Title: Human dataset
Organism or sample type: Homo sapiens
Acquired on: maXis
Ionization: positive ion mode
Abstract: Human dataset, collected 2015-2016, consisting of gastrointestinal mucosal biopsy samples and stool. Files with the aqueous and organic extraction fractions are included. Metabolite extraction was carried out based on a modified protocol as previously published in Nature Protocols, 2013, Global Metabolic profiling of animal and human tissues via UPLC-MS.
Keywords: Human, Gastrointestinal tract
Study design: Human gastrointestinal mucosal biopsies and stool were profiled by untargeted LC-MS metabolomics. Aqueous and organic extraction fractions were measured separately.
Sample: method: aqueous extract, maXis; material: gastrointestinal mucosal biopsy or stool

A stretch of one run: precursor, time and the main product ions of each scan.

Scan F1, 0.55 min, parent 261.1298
+++ [>50%]: m/z 261.130
+ [<15%]: m/z 60.975 106.061 108.041 129.024 131.976 136.061 136.935 145.002 146.095 147.135 152.912 153.040 153.882 155.118 176.090 179.925 180.910 185.063 188.024 190.109 192.909 197.128 198.885 206.935 213.012 225.935 231.074

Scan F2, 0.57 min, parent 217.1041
+++ [>50%]: m/z 217.102
+ [<15%]: m/z 59.915 91.034 108.067 111.079 111.971 112.988 113.032 113.964 115.941 116.911 132.964 136.932 142.049 146.945 152.917 154.947 155.075 155.998 162.905 168.052 168.911 169.061 185.081 189.085 194.947 206.935 208.103

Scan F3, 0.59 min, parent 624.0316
+++ [>50%]: m/z 622.029
+ [<15%]: m/z 331.952 351.958 393.969 413.974 415.970 455.986 475.991 477.987 540.004 541.005 558.014 624.030

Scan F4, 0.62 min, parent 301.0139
+++ [>50%]: m/z 186.089 221.058
++ [15-50%]: m/z 108.068 185.081 204.032 223.055
+ [<15%]: m/z 102.091 107.060 109.071 121.035 136.063 158.068 159.078 168.054 169.062 170.069 184.073 185.939 187.092 205.035 206.029 208.003 219.042 220.044 222.060 224.060 232.869 254.910

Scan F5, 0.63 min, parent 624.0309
+++ [>50%]: m/z 622.029
+ [<15%]: m/z 289.942 331.952 351.959 393.968 413.974 415.970 455.986 475.991 477.987 540.004 541.006 558.015 624.032

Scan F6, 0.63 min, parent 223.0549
+++ [>50%]: m/z 108.067 185.082 186.089
++ [15-50%]: m/z 107.061
+ [<15%]: m/z 74.103 90.050 96.940 97.969 103.057 110.075 111.852 112.070 118.920 136.822 146.076 158.068 158.095 159.076 160.084 167.936 170.069 187.091 192.915 193.058 193.130 195.939 221.059 223.054

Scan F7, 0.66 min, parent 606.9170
+++ [>50%]: m/z 136.061
++ [15-50%]: m/z 137.060 223.053 560.919
+ [<15%]: m/z 97.031 120.965 135.030 162.023 164.056 178.072 179.049 226.121 231.072 252.106 310.104 310.843 312.052 330.839 347.864 368.860 402.873 417.397 425.882 434.934 446.879 452.029 559.979 585.966

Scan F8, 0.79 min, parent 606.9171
+++ [>50%]: m/z 136.061
+ [<15%]: m/z 56.085 97.030 152.056 164.059 178.071 188.070 219.042 220.079 258.112 278.998 300.949 329.839 330.841 346.998 347.847 359.152 361.253 367.851 446.212 446.884 447.880 464.887 475.878 475.906 480.936 560.911 561.916

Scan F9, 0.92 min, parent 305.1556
+++ [>50%]: m/z 305.155
++ [15-50%]: m/z 136.062 276.899
+ [<15%]: m/z 108.066 111.025 114.085 124.956 137.066 137.968 142.084 145.083 147.055 148.058 149.073 157.094 159.091 170.187 170.914 199.081 221.174 223.962 227.117 233.892 234.014 250.881 259.145 268.882 273.942

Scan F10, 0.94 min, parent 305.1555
+++ [>50%]: m/z 305.156
++ [15-50%]: m/z 136.061
+ [<15%]: m/z 52.938 101.073 127.047 136.081 148.063 149.132 152.038 162.089 178.070 180.902 182.889 199.143 202.111 205.094 214.066 222.928 245.225 246.007 250.877 258.896 265.983 276.894 282.883 283.094 296.140 297.874

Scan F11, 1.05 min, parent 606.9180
+++ [>50%]: m/z 136.061
++ [15-50%]: m/z 164.053 198.026 339.215 406.921 446.885 560.904
+ [<15%]: m/z 135.822 152.053 153.040 191.078 232.085 280.045 332.653 338.037 365.942 370.163 377.959 383.911 385.859 397.850 407.845 423.936 476.891 484.539 486.813 494.872 531.997

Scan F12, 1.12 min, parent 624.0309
+++ [>50%]: m/z 622.029
+ [<15%]: m/z 331.952 351.958 393.968 413.975 415.971 455.986 475.992 477.987 540.004 541.006 558.014 624.031

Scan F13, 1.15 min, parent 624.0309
+++ [>50%]: m/z 622.029
+ [<15%]: m/z 331.952 351.958 393.969 413.975 415.971 455.986 475.992 477.987 540.004 541.007 558.014 624.033

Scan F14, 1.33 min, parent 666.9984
+++ [>50%]: m/z 622.027
++ [15-50%]: m/z 623.026
+ [<15%]: m/z 109.032 136.061 138.059 151.938 163.060 178.074 251.970 325.116 342.812 393.971 413.976 415.971 433.985 455.985 475.989 477.983 478.979 519.997 529.565 540.001 541.016 558.017 602.027 607.682 624.022 624.060

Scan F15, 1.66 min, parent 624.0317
+++ [>50%]: m/z 622.029
+ [<15%]: m/z 331.952 351.957 393.969 413.975 415.970 455.985 475.991 477.987 540.004 541.005 558.014 624.031

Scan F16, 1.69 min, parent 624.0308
+++ [>50%]: m/z 622.028
+ [<15%]: m/z 331.953 351.958 393.969 413.974 415.970 455.984 475.991 477.987 540.004 541.005 558.014 624.031

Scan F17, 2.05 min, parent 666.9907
+++ [>50%]: m/z 622.027
++ [15-50%]: m/z 540.002
+ [<15%]: m/z 125.992 145.050 169.082 256.308 274.929 283.288 291.931 330.854 331.954 332.991 343.998 393.974 467.363 470.781 475.981 477.988 530.353 534.793 541.009 558.012 570.765 611.898 622.117 623.031 624.039 642.779

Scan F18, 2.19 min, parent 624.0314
+++ [>50%]: m/z 622.029
+ [<15%]: m/z 289.942 331.952 351.960 393.969 413.975 415.971 455.985 475.991 477.988 540.004 541.007 558.014 624.031

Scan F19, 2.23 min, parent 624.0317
+++ [>50%]: m/z 622.029
+ [<15%]: m/z 331.952 393.969 413.975 415.971 455.985 475.991 477.988 540.004 541.007 558.014 624.032

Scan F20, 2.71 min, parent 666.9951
+++ [>50%]: m/z 622.025
++ [15-50%]: m/z 540.011 623.030
+ [<15%]: m/z 142.053 159.116 168.065 171.000 195.072 203.098 249.901 286.872 291.999 334.138 372.979 413.975 415.969 453.421 475.995 493.683 589.078 602.028 603.028 608.034 623.157 628.695 648.972 657.018 665.072

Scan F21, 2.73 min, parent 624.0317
+++ [>50%]: m/z 622.028
+ [<15%]: m/z 331.953 351.959 393.968 413.975 415.971 455.986 475.991 477.987 540.005 541.005 558.015 624.030

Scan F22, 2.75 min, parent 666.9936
+++ [>50%]: m/z 622.028
++ [15-50%]: m/z 623.030
+ [<15%]: m/z 190.973 208.097 209.059 250.977 252.105 263.067 315.158 393.993 412.029 420.342 425.813 437.978 449.303 450.138 477.983 540.007 544.258 549.921 558.006 602.009 602.094 621.182 622.103 622.783 623.885 648.369

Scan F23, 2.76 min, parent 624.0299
+++ [>50%]: m/z 622.029
+ [<15%]: m/z 331.952 351.959 393.970 413.974 415.970 455.986 475.992 477.987 540.004 541.006 558.014 624.032

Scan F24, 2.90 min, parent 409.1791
+++ [>50%]: m/z 409.180
++ [15-50%]: m/z 129.104 341.234 359.246
+ [<15%]: m/z 102.058 120.079 136.060 136.084 137.064 141.001 143.998 162.923 167.100 172.106 187.144 210.086 211.145 232.078 248.931 311.155 313.164 319.157 321.212 328.187 335.149 339.224 343.140 380.193

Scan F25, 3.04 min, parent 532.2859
+++ [>50%]: m/z 532.288
++ [15-50%]: m/z 136.074 187.112 229.131 342.207
+ [<15%]: m/z 102.057 115.083 148.060 155.113 165.094 174.099 175.066 201.075 205.134 212.015 249.144 307.958 308.161 313.723 321.114 329.785 334.839 349.148 386.904 410.224 423.691 442.332 449.198

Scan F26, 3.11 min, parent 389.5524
+++ [>50%]: m/z 98.021 115.957 120.081 122.995 129.101 133.968 134.083 149.019 177.106 183.010 185.092 201.024 201.116 222.092 230.843 237.136 244.100 267.993 303.188 307.983 310.161 311.163 315.168 317.998 327.153 345.222 355.200 382.223

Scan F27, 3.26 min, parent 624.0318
+++ [>50%]: m/z 622.029
+ [<15%]: m/z 289.941 331.952 351.956 393.969 413.974 415.971 455.985 457.983 475.991 477.987 540.005 541.007 558.014 624.033

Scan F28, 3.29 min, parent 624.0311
+++ [>50%]: m/z 622.029
+ [<15%]: m/z 289.942 331.953 351.958 393.968 413.975 415.971 455.985 475.992 477.987 540.004 541.005 558.014 624.032

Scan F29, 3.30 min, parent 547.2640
+++ [>50%]: m/z 129.102 199.106
++ [15-50%]: m/z 110.073 133.085 160.042 168.098 177.110 183.149 210.159 224.105 227.100 235.085 377.153 409.122 454.268 469.154 494.010
+ [<15%]: m/z 205.077 225.117 228.137 253.159 325.220 329.215 359.140 381.118 396.230 464.158 535.727

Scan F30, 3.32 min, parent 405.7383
+++ [>50%]: m/z 226.119
++ [15-50%]: m/z 129.102 141.098 147.112 155.080 199.107 209.087 227.114 229.162 238.118 246.180 309.155 311.210 337.197 339.206
+ [<15%]: m/z 98.027 110.124 138.132 140.040 142.039 173.127 192.118 195.105 197.031 234.144 293.189 370.190 395.297

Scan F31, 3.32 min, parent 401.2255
+++ [>50%]: m/z 115.959 129.102
++ [15-50%]: m/z 110.071 121.083 141.102 159.089 171.078 186.127 216.095 230.126 238.150 271.930 313.937 317.877 335.942 373.966 397.969
+ [<15%]: m/z 130.067 165.104 169.097 181.060 181.094 197.037 209.053 228.128 277.973 331.958 355.173

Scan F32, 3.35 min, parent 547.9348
+++ [>50%]: m/z 129.102 199.108 227.101
++ [15-50%]: m/z 115.085 120.066 127.083 130.050 146.119 155.081 171.074 194.076 210.162 211.142 211.162 224.106 230.094 230.151 258.092 288.106 312.173 342.118 344.670 346.173 359.137 376.153 377.147 426.271 454.267

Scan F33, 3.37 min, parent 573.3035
+++ [>50%]: m/z 129.102 132.102 145.096 171.112 173.093 199.109 203.140 227.100 328.148
++ [15-50%]: m/z 130.103 155.077 157.130 167.116 183.111 195.110 201.121 204.142 240.134 310.139 356.143 357.197 412.701 421.715 435.224 443.243 457.187 458.234 484.238

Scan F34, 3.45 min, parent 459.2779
+++ [>50%]: m/z 133.085
++ [15-50%]: m/z 112.089 129.102 136.075 147.110 177.112 215.139 339.214 340.973 421.223
+ [<15%]: m/z 166.099 173.077 181.097 197.095 199.110 228.173 240.079 241.123 245.191 253.163 311.176 318.140 382.229 384.722 385.230 410.687 428.234 459.276

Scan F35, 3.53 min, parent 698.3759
+++ [>50%]: m/z 223.154 251.149
++ [15-50%]: m/z 110.071 129.102 145.097 156.012 171.115 173.089 178.133 203.140 227.099 252.150 290.162 352.193 588.307
+ [<15%]: m/z 143.116 155.081 180.113 224.159 258.101 258.145 272.164 353.200 456.201 484.246 546.778 580.308 689.361

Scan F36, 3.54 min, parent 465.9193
+++ [>50%]: m/z 110.071 223.155 251.150
++ [15-50%]: m/z 129.102 132.101 145.098 167.116 171.111 178.135 199.108 203.136 224.156 227.100 240.133 252.152 290.159 352.195
+ [<15%]: m/z 110.095 111.077 138.068 138.129 180.113 181.097 216.130 291.162 310.134 353.200 457.196

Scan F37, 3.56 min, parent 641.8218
+++ [>50%]: m/z 129.101 199.107 216.134
++ [15-50%]: m/z 106.053 115.087 130.105 155.082 198.125 209.092 216.099 226.118 227.102 230.146 256.165 269.124 297.190 315.201 325.155 325.222 370.168 377.147 498.263 540.311 541.314 594.268 602.023 611.349
+ [<15%]: m/z 258.092

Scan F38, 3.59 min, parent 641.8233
+++ [>50%]: m/z 129.102 216.134 227.102 315.202
++ [15-50%]: m/z 115.086 127.086 130.104 155.081 198.124 199.108 209.092 210.160 226.117 230.148 256.166 258.087 269.124 297.191 298.192 316.205 325.151 326.179 352.161 370.175 377.147 487.238 498.263 593.762

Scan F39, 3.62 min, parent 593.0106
+++ [>50%]: m/z 307.001
++ [15-50%]: m/z 308.002 308.999
+ [<15%]: m/z 101.107 129.102 167.079 169.130 171.074 185.092 198.125 201.122 209.086 213.085 214.115 246.076 263.102 280.131 284.160 309.998 310.997 312.155 318.140 325.009 409.180 426.198 452.194 591.274 591.336

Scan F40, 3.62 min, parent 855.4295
+++ [>50%]: m/z 129.102 199.108 216.135 226.120 227.101 256.168 315.201 498.265
++ [15-50%]: m/z 204.082 217.132 227.139 230.146 269.117 297.190 298.186 318.182 370.174 377.146 440.253 487.236 575.841 595.273 603.244 611.353 707.809 723.368 837.452 855.437

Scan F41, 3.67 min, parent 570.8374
+++ [>50%]: m/z 129.101 177.100 186.089 285.019
++ [15-50%]: m/z 120.079 156.010 157.130 158.089 203.137 227.096 239.151 240.098 271.173 285.185 287.017 299.170 318.712 319.176 327.200 356.230 357.228 413.212 415.271 447.263 460.761 467.262 470.274 538.330

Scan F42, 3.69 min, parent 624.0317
+++ [>50%]: m/z 622.029
+ [<15%]: m/z 129.102 331.953 351.958 393.969 413.974 415.972 455.985 475.993 477.988 540.004 541.006 558.015 624.032

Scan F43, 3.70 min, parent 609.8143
+++ [>50%]: m/z 223.155
++ [15-50%]: m/z 110.072 129.102 130.049 155.089 156.079 157.137 169.099 251.152 256.092 298.144 356.137 411.195 528.246 546.296
+ [<15%]: m/z 130.067 136.066 167.078 179.059 194.861 213.093 240.138 403.216 426.240 501.255 577.930 588.787 589.286

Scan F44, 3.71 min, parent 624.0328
+++ [>50%]: m/z 622.029
+ [<15%]: m/z 289.942 331.953 351.959 393.969 413.976 415.971 455.985 475.992 477.988 540.005 541.006 558.014 624.033

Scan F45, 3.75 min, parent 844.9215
+++ [>50%]: m/z 129.101 216.133 226.116 315.202
++ [15-50%]: m/z 126.056 130.106 157.093 197.123 198.124 199.109 201.114 227.101 227.135 230.151 297.190 298.162 316.208 377.150 439.265 480.263 481.266 498.261 499.260 575.828 586.301 611.345 677.379 711.872

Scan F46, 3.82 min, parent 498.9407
+++ [>50%]: m/z 166.060 237.134
++ [15-50%]: m/z 110.071 129.101 132.101 199.108 203.138 209.138 220.108 227.102 238.136 251.149 350.216 352.194 451.264
+ [<15%]: m/z 145.098 157.131 164.118 180.113 185.126 223.155 239.139 240.135 290.157 351.219 356.146 380.192 484.236

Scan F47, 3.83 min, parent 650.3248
+++ [>50%]: m/z 120.080 129.103 156.077 181.096 209.092 356.138
++ [15-50%]: m/z 110.072 171.112 195.112 198.123 199.108 208.110 212.136 226.118 259.084 306.143 323.168 338.132 355.160 357.143 428.254 456.715 457.215 467.169 485.186 557.286 565.297 613.278

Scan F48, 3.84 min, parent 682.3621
+++ [>50%]: m/z 110.071 129.103 156.075 280.139 622.024
++ [15-50%]: m/z 130.108 155.081 173.073 181.095 200.138 210.156 219.148 226.118 227.102 231.115 244.124 252.144 255.144 262.127 281.142 299.144 311.208 323.191 324.153 393.220 394.219 518.251 551.349

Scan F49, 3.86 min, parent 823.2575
+++ [>50%]: m/z 129.102
++ [15-50%]: m/z 213.087 215.135 226.118 244.129
+ [<15%]: m/z 169.096 171.110 181.095 185.090 187.143 188.102 199.107 207.109 240.137 244.169 246.108 257.199 270.179 328.214 339.162 350.133 359.191 391.194 456.247 530.187 569.249 719.409 773.304

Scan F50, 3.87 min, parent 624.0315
+++ [>50%]: m/z 622.029
+ [<15%]: m/z 331.952 351.959 393.969 413.976 415.971 455.985 475.991 477.987 540.004 541.005 558.014 624.032

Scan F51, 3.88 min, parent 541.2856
+++ [>50%]: m/z 156.076
++ [15-50%]: m/z 110.071 141.100 169.097 183.147 201.085 211.145 255.144 298.140 423.231
+ [<15%]: m/z 120.080 129.102 157.078 166.086 170.100 173.092 240.168 249.119 268.163 270.141 277.112 286.170 326.184 329.148 378.168 445.202 485.242 524.268
